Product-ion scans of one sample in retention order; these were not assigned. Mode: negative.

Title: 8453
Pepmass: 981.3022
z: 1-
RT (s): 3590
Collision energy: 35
m/z (Th)  rel. int.
-------------------
964.305   55
937.540   14
920.263   10
895.456   100
894.593   34
884.402   39
851.705   6
833.254   15
797.381   8
753.247   6
745.747   19
674.397   13
673.162   19
656.269   19
587.255   16
566.343   7
563.402   7
545.254   33
524.362   6
504.392   12
434.263   8
325.371   20

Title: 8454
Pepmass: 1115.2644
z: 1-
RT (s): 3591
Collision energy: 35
m/z (Th)  rel. int.
-------------------
1099.122  3
1072.951  18
1071.351  1
1055.001  1
1031.068  3
1030.352  2
1029.129  100
1028.246  11
1027.153  5
987.073   4
367.187   1

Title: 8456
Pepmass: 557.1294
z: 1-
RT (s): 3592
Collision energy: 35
m/z (Th)  rel. int.
-------------------
513.095   100
471.214   1

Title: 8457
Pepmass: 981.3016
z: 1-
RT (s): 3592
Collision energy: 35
m/z (Th)  rel. int.
-------------------
964.232   85
938.260   36
895.285   33
894.359   32
884.605   74
877.145   11
859.680   18
779.348   100
753.644   11
748.353   14
668.346   11
626.539   14
613.042   11
612.439   48
605.274   53
588.219   21
546.235   12
529.747   18
517.403   10
366.326   12
350.341   14
290.224   13

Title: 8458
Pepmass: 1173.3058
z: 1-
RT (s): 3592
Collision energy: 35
m/z (Th)  rel. int.
-------------------
1130.235  100
1129.593  14
1112.010  3
1088.092  4
986.034   1

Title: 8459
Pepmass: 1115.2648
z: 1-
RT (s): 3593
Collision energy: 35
m/z (Th)  rel. int.
-------------------
1073.464  1
1072.812  18
1030.882  8
1029.823  1
1029.029  100
1027.339  5
987.156   3
863.832   1
660.430   1

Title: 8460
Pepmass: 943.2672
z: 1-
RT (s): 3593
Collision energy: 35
m/z (Th)  rel. int.
-------------------
925.319   17
899.268   7
881.432   1
856.222   1
827.531   1
779.696   2
779.083   100
767.825   1
737.144   1
635.084   15
617.214   16
573.130   2
567.212   2
471.194   6
453.277   11
427.226   3
327.103   11
324.961   5
309.118   2
307.121   3
291.087   5
265.103   2

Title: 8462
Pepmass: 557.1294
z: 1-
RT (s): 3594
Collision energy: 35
m/z (Th)  rel. int.
-------------------
513.131   100
349.277   1

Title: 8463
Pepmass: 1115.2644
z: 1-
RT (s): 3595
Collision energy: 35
m/z (Th)  rel. int.
-------------------
1096.877  2
1070.870  18
1028.921  4
1027.129  100
984.996   3
863.226   3

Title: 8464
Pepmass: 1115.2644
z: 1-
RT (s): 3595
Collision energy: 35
m/z (Th)  rel. int.
-------------------
1099.162  2
1090.086  1
1073.107  17
1072.300  3
1031.107  4
1030.210  6
1029.052  100
1027.393  7
987.099   2
863.826   1

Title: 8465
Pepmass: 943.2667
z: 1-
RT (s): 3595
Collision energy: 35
m/z (Th)  rel. int.
-------------------
925.140   12
899.262   10
857.192   1
779.172   100
722.916   1
685.345   1
658.682   2
635.071   19
616.984   13
587.769   1
566.252   1
471.182   14
453.111   8
427.319   3
367.152   1
360.038   1
327.237   6
325.131   8
308.967   2
307.087   6
291.180   5

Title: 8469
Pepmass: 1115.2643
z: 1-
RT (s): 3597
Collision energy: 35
m/z (Th)  rel. int.
-------------------
1096.808  2
1070.948  22
1070.095  1
1053.335  1
1028.899  9
1027.188  100
985.151   1
863.256   3

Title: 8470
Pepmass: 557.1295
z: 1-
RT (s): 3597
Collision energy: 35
m/z (Th)  rel. int.
-------------------
541.224   3
540.144   4
536.422   1
517.445   1
515.188   100
514.212   59
513.234   15
473.231   3
471.164   1
470.182   1
455.444   1
415.179   2
397.223   1
350.157   1
348.334   1
301.130   1

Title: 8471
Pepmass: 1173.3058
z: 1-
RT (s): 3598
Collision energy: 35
m/z (Th)  rel. int.
-------------------
1157.140  1
1131.286  100
1130.674  19
1129.216  2
1113.096  2
1089.208  3
1087.145  2
948.187   1

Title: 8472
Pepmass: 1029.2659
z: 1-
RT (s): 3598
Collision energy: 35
m/z (Th)  rel. int.
-------------------
987.151   100
986.494   10
985.237   6
949.505   1
945.185   2
866.595   1
856.655   1
822.195   1
809.172   2
750.202   3
724.247   1
713.277   3
667.506   2
587.132   1

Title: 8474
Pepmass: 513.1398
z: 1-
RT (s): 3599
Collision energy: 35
m/z (Th)  rel. int.
-------------------
495.260   1
469.156   28
367.185   59
349.164   100
245.162   1
162.973   52

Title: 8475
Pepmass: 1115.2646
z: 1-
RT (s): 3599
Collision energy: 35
m/z (Th)  rel. int.
-------------------
1097.042  2
1070.873  19
1053.043  2
1028.935  7
1027.168  100
985.177   2
863.031   2

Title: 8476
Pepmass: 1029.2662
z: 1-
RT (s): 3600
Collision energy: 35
m/z (Th)  rel. int.
-------------------
985.125   100
821.151   1

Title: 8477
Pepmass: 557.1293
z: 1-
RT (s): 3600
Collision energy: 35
m/z (Th)  rel. int.
-------------------
541.415   6
540.365   1
536.810   1
523.299   1
516.435   1
515.167   100
514.155   63
513.397   16
499.941   2
472.056   2
415.357   2

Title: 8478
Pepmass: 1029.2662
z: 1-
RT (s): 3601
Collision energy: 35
m/z (Th)  rel. int.
-------------------
1013.392  2
997.175   2
987.813   4
987.132   100
986.445   11
985.089   3
886.868   2
823.240   2
821.946   1
758.387   2
691.295   2
588.273   1
546.551   2
370.071   2

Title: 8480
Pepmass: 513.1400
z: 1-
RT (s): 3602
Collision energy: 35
m/z (Th)  rel. int.
-------------------
491.180   1
469.212   30
409.234   1
367.162   54
349.168   100
307.030   2
163.074   53
145.009   1

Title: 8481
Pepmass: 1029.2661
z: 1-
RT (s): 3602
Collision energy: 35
m/z (Th)  rel. int.
-------------------
985.765   1
985.097   100
821.117   2

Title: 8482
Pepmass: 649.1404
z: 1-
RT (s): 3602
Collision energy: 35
m/z (Th)  rel. int.
-------------------
632.831   6
631.264   18
628.274   6
627.480   13
620.270   5
618.342   9
606.158   100
604.323   9
590.062   5
589.361   6
554.019   3
517.894   43
489.457   9
488.424   4
466.061   8
459.182   5
432.317   2
336.379   5
307.229   5
297.322   3
269.328   3
203.119   5

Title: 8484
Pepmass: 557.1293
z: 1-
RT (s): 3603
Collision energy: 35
m/z (Th)  rel. int.
-------------------
541.362   6
540.365   2
536.573   2
515.149   100
514.306   81
513.345   24
499.291   2
473.198   2
472.298   1

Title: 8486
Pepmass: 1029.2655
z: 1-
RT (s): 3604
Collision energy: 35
m/z (Th)  rel. int.
-------------------
985.783   1
985.111   100
821.082   3

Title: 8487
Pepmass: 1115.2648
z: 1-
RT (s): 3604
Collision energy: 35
m/z (Th)  rel. int.
-------------------
1098.122  1
1083.664  1
1071.937  24
1071.118  9
1029.744  7
1028.225  100
1027.554  53
986.230   2
984.430   1
863.312   2

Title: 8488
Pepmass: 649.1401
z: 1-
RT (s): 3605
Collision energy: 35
m/z (Th)  rel. int.
-------------------
641.517   9
634.216   5
633.464   4
632.392   21
627.782   12
608.583   4
606.218   100
590.338   7
582.238   4
570.380   5
569.418   4
562.406   4
550.388   5
548.261   4
547.138   8
518.209   5
515.764   4
488.522   8
439.071   5
430.686   13
374.325   7
310.267   3

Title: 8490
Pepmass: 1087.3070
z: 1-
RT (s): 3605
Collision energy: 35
m/z (Th)  rel. int.
-------------------
1069.314  31
1068.396  16
1043.220  11
1025.198  15
1000.368  7
999.339   16
985.194   8
982.508   7
981.391   9
943.179   41
925.141   8
923.105   100
838.789   7
821.083   8
779.146   32
761.061   27
759.181   6
717.276   14
635.208   16
617.062   27
469.133   30
327.109   11

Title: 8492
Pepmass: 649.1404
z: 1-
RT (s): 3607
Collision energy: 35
m/z (Th)  rel. int.
-------------------
631.427   1
630.165   1
605.135   100
588.387   1
562.149   1

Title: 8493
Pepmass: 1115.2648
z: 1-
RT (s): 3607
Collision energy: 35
m/z (Th)  rel. int.
-------------------
1098.112  2
1072.068  22
1071.467  3
1054.145  1
1029.912  4
1028.062  100
986.182   2

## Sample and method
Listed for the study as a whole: Petroselinum crispum, blank sample
Mass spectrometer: LTQ-FT (Thermo Fisher Scientific)
Sample: tissue: shoot; organism: Petroselinum crispum; treatment: greenhouse grown; cultivar: Paramount
Dataset: LC-MS analysis of parsley
